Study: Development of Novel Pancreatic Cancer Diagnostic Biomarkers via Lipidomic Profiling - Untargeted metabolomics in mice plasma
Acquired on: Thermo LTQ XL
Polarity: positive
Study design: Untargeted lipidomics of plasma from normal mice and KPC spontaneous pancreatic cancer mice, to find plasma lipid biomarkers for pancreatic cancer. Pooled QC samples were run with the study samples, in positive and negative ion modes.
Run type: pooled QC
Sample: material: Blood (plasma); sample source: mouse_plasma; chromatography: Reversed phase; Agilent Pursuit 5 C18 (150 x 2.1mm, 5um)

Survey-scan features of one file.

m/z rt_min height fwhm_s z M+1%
268.299 4.85 3.9e6 6 - -
365.312 4.86 1.5e7 5 1 21
381.286 4.86 4.3e6 3 - -
244.262 4.90 8.5e5 3 - -
281.171 4.91 9.0e5 5 - -
230.247 4.91 8.5e5 4 - -
419.306 4.93 1.1e6 3 - -
79.075 4.94 8.2e5 7 - -
326.340 4.96 1.0e7 5 1 22
280.262 4.99 1.3e6 3 - -
282.278 5.01 1.3e6 12 - -
270.278 5.02 9.8e6 5 1 18
298.309 5.03 2.5e7 4 1 21
320.291 5.04 1.9e6 5 - -
352.356 5.06 1.4e6 3 - -
312.325 5.07 2.1e6 6 - -
340.356 5.07 1.1e6 2 - -
301.140 5.07 1.9e6 15 - -
407.384 5.11 9.4e6 12 1 23
179.063 5.11 2.0e6 42 - -
98.984 5.16 2.9e6 5 - -
338.340 5.17 6.1e7 8 1 23
435.358 5.17 4.3e7 7 1 26
323.233 5.17 4.5e6 6 - -
675.673 5.17 1.9e6 4 - -
360.322 5.18 1.6e7 8 1 23
457.339 5.18 5.8e6 8 1 23
211.109 5.18 1.8e6 3 - -
376.296 5.20 2.1e6 3 - -
340.355 5.25 9.8e6 5 1 23
366.321 5.25 3.0e6 5 - -
284.293 5.28 8.5e7 6 1 20
149.022 5.29 1.8e6 15 - -
391.282 5.29 1.8e6 12 - -
421.323 5.30 3.1e6 4 - -
405.327 5.30 1.6e6 3 - -
279.158 5.35 2.1e6 14 - -
301.140 5.35 1.8e6 16 - -
419.344 5.35 1.4e6 2 - -
298.309 5.36 2.8e6 8 - -
259.189 5.36 2.0e6 29 - -
340.319 5.38 9.6e5 2 - -
256.262 5.39 8.9e5 8 - -
400.340 5.41 1.0e6 12 - -
447.342 5.51 1.8e7 19 - -
463.317 5.51 6.2e6 6 1 28
308.293 5.54 2.9e6 5 - -
425.360 5.57 5.1e7 16 1 30
281.210 5.57 4.5e6 16 - -
242.283 5.57 5.2e6 20 - -
448.345 5.57 5.1e6 18 - -
313.236 5.59 2.2e6 13 - -
341.267 5.59 1.2e6 6 - -
155.069 5.60 1.2e6 13 - -
312.325 5.60 1.1e6 2 - -
682.632 5.65 1.3e6 10 - -
340.356 5.66 1.5e6 4 - -
366.371 5.69 1.6e6 4 - -
258.278 5.77 4.3e7 36 1 18
322.309 5.79 8.6e5 3 - -
391.282 5.83 1.0e6 25 - -
442.352 5.85 5.8e6 6 1 26
301.140 5.85 2.5e6 29 - -
312.325 5.85 2.1e6 5 - -
426.356 5.86 7.6e5 9 - -
413.264 5.86 5.6e5 13 - -
259.189 5.88 1.3e6 23 - -
149.023 5.88 1.2e6 27 - -
701.556 5.88 5.9e5 5 - -
260.284 5.89 5.5e5 15 - -
281.171 5.95 1.1e6 29 - -
209.051 5.95 4.9e5 23 - -
135.101 5.98 5.1e5 22 - -
256.262 6.02 4.2e5 2 - -
104.106 6.08 4.0e5 8 - -
756.550 6.11 7.1e5 9 - -
806.566 6.17 4.3e5 4 - -
368.350 6.17 6.8e5 12 - -
424.449 6.20 9.4e5 5 - -
79.075 6.26 7.7e5 37 - -
782.566 6.27 2.3e6 5 1 45
665.457 6.28 6.4e5 4 - -
685.432 6.29 7.6e5 7 - -
663.450 6.30 6.3e6 6 1 43
115.502 6.31 8.0e5 9 - -
703.571 6.33 3.5e6 4 1 41
806.565 6.36 1.9e6 7 1 50
379.352 6.40 7.5e6 8 1 22
135.101 6.40 2.6e5 14 - -
104.106 6.43 3.1e5 4 - -
259.203 6.45 3.6e5 9 - -
209.050 6.45 2.9e5 10 - -
301.139 6.45 2.3e5 2 - -
115.505 6.45 3.6e5 8 - -
782.566 6.51 1.7e6 6 1 48
272.293 6.54 1.9e5 4 - -
808.581 6.55 2.3e5 4 - -
146.173 6.58 1.8e5 5 - -
760.572 6.63 2.9e5 13 - -
146.184 6.71 2.0e5 2 - -
185.092 6.77 2.9e5 6 - -
195.035 6.79 2.4e5 9 - -
780.548 6.79 2.0e5 15 - -
209.050 6.84 3.5e5 12 - -
259.203 6.86 5.0e5 3 - -
452.480 6.88 1.5e6 5 1 31
115.492 6.91 5.1e5 2 - -
369.349 6.93 1.3e7 8 1 28
784.581 6.93 1.5e6 9 1 49
810.598 6.94 4.8e5 4 - -
758.566 6.95 3.2e6 7 1 45
782.566 6.95 7.7e5 7 - -
104.106 6.98 7.1e5 4 - -
115.505 6.99 8.4e5 2 - -
279.157 6.99 6.5e5 15 - -
259.203 7.01 7.5e5 12 - -
768.587 7.01 5.5e5 4 - -
149.022 7.01 5.0e5 14 - -
391.282 7.01 4.9e5 11 - -
284.293 7.01 4.1e5 22 - -
301.139 7.02 7.5e5 15 - -
772.581 7.02 4.4e5 4 - -
281.171 7.02 3.8e5 6 - -
272.293 7.03 1.0e6 23 - -
259.281 7.03 6.5e5 10 - -
834.596 7.09 5.3e5 6 1 56
734.566 7.09 3.9e5 5 - -
115.519 7.13 3.5e5 3 - -
104.106 7.14 2.9e5 13 - -
760.582 7.16 1.7e6 7 1 42
195.035 7.18 1.8e5 5 - -
115.508 7.25 2.2e5 3 - -
383.365 7.27 2.4e5 3 - -
810.596 7.28 1.2e6 8 1 49
146.182 7.28 2.9e5 2 - -
259.189 7.29 4.1e5 14 - -
185.092 7.32 2.6e5 9 - -
808.579 7.36 1.9e5 9 - -
787.600 7.41 8.9e5 20 1 28
786.597 7.47 1.9e6 21 - -
421.399 7.53 3.6e5 9 - -
122.125 7.63 3.0e5 19 - -
157.082 7.63 2.7e5 8 - -
480.511 7.73 4.9e6 12 1 33
104.106 7.89 4.9e5 21 - -
185.092 7.92 5.5e5 22 - -
135.101 7.92 5.4e5 78 - -
143.045 7.92 4.1e5 3 - -
195.035 7.93 3.5e5 27 - -
259.261 7.97 4.9e5 7 - -
494.527 8.02 8.6e5 21 - -
259.281 8.02 4.8e5 7 - -
270.314 8.03 6.4e6 13 1 19
788.612 8.14 5.7e5 10 - -
259.265 8.38 6.4e5 4 - -
272.293 8.41 3.7e5 5 - -
286.309 8.44 2.8e7 71 1 19
259.261 8.44 6.4e5 4 - -
288.316 8.47 4.7e5 27 - -
564.459 8.51 4.2e5 14 - -
302.143 8.55 4.2e5 4 - -
259.189 8.64 1.4e6 65 - -
647.456 8.64 1.2e6 10 - -
508.543 8.75 5.6e6 14 1 37
573.515 8.77 5.9e5 4 - -
104.106 8.88 5.6e5 5 - -
259.281 8.89 7.5e5 25 - -
463.446 9.04 1.7e7 11 1 26
143.045 9.04 5.6e5 5 - -
813.681 9.14 4.7e5 5 - -
522.558 9.15 6.4e5 11 - -
104.106 9.18 5.3e5 3 - -
79.075 9.27 6.0e5 26 - -
135.101 9.36 4.4e5 5 - -
272.293 9.37 4.3e5 2 - -
259.281 9.42 6.3e5 14 - -
104.106 9.44 6.5e5 4 - -
536.574 9.46 6.0e5 12 - -
259.189 9.53 1.4e6 47 - -
259.263 9.53 7.7e5 10 - -
272.293 9.61 4.7e5 12 - -
258.278 9.70 5.1e6 145 - -
79.075 9.70 7.2e5 12 - -
135.101 9.70 5.2e5 17 - -
259.262 9.86 7.5e5 4 - -
536.574 10.03 3.4e6 17 1 38
601.547 10.11 9.2e5 11 - -
494.527 10.28 8.4e5 8 - -
259.189 10.36 1.5e6 459 - -
259.262 10.44 8.3e5 8 - -
279.158 10.67 1.7e6 538 - -
383.814 10.70 9.8e5 23 - -
578.620 10.81 6.0e5 4 - -
79.075 10.90 5.9e5 3 - -
482.951 11.00 7.3e5 85 - -
461.354 11.10 4.9e5 7 - -
115.014 11.30 4.9e5 35 - -
79.075 11.49 4.7e5 6 - -
195.035 11.55 4.4e5 3 - -
461.354 11.61 5.1e5 3 - -
